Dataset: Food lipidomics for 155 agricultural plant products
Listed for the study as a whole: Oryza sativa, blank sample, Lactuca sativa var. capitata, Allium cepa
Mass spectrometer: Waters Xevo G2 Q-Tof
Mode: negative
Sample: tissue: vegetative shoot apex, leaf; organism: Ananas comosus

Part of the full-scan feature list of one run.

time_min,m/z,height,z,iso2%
12.68,101.934,2.1e2,-,-
12.68,693.450,2.7e2,-,-
12.68,123.056,2.4e2,-,-
12.68,106.042,3.3e2,-,-
12.69,318.712,2.4e2,-,-
12.69,320.718,6.6e2,-,-
12.69,134.033,2.4e2,-,-
12.70,322.713,5.2e2,-,-
12.70,231.932,4.7e2,-,-
12.70,257.821,3.6e2,-,-
12.70,219.850,5.7e2,-,-
12.70,672.468,4.1e2,-,-
12.70,181.936,1.9e2,-,-
12.71,134.038,2.8e2,-,-
12.71,187.942,4.3e2,-,-
12.71,182.837,2.2e2,-,-
12.72,697.475,6.9e2,-,-
12.72,221.844,6.8e2,-,-
12.72,121.040,3.8e2,-,-
12.73,146.966,6.9e2,-,-
12.73,698.483,2.0e2,-,-
12.74,142.884,4.1e2,-,-
12.74,123.059,2.2e2,-,-
12.74,672.472,5.0e2,-,-
12.74,299.202,4.8e2,-,-
12.75,133.016,7.0e2,-,-
12.75,197.809,5.1e2,-,-
12.75,199.807,3.2e2,-,-
12.75,700.499,2.8e2,-,-
12.75,669.440,2.5e2,-,-
12.76,693.439,3.3e2,-,-
12.76,698.491,3.4e2,-,-
12.77,261.896,3.9e2,-,-
12.77,674.488,2.5e2,-,-
12.77,195.810,3.9e2,-,-
12.77,115.006,3.1e2,-,-
12.78,263.898,3.6e2,-,-
12.79,187.942,3.5e2,-,-
12.79,187.864,2.1e2,-,-
12.79,673.490,5.5e2,-,-
12.79,107.025,3.6e2,-,-
12.80,144.882,7.0e2,-,-
12.80,257.817,3.6e2,-,-
12.80,191.019,2.1e2,-,-
12.80,199.803,4.6e2,-,-
12.81,697.479,7.9e2,-,-
12.81,673.466,4.5e2,-,-
12.81,123.058,2.7e2,-,-
12.81,231.932,2.0e2,-,-
12.81,255.826,6.7e2,-,-
12.81,299.203,3.4e2,-,-
12.82,697.487,5.1e2,1,-
12.83,158.979,6.8e2,-,-
12.83,100.935,6.4e2,-,-
12.83,257.820,3.9e2,-,-
12.84,322.713,6.5e2,-,-
12.84,699.495,5.8e2,-,-
12.84,195.813,3.0e2,-,-
12.85,160.843,4.0e2,-,-
12.85,672.476,4.0e2,-,-
12.85,121.041,3.2e2,-,-
12.85,197.809,3.0e2,-,-
12.86,100.930,6.2e2,-,-
12.86,318.719,3.5e2,-,-
12.86,322.716,4.7e2,-,-
12.87,669.441,2.9e2,-,-
12.88,669.460,3.4e2,-,-
12.88,162.840,2.3e2,-,-
12.88,142.886,3.8e2,-,-
12.89,696.475,2.5e2,-,-
12.89,674.481,2.1e2,-,-
12.89,123.056,2.0e2,-,-
12.89,320.719,6.5e2,-,-
12.89,195.806,3.5e2,-,-
12.89,107.026,3.1e2,-,-
12.90,158.978,4.0e2,-,-
12.90,699.496,3.7e2,-,-
12.91,322.713,7.4e2,-,-
12.91,324.715,3.0e2,-,-
12.92,695.473,6.3e2,-,-
12.92,100.932,5.3e2,-,-
12.92,697.482,4.5e2,-,-
12.94,191.018,3.6e2,-,-
12.94,318.720,2.8e2,-,-
12.94,162.846,2.2e2,-,-
12.94,160.845,2.0e2,-,-
12.95,672.476,4.6e2,-,-
12.95,187.858,2.9e2,-,-
12.95,136.050,2.0e2,-,-
12.95,320.715,5.0e2,-,-
12.95,158.983,4.9e2,-,-
12.95,261.893,4.4e2,-,-
12.96,174.958,6.8e2,-,-
12.96,322.718,3.9e2,-,-
12.97,100.935,4.3e2,-,-
12.97,146.966,3.9e2,-,-
12.97,121.040,3.6e2,-,-
12.98,324.721,2.7e2,-,-
12.98,189.860,2.3e2,-,-
12.99,673.485,4.2e2,-,-
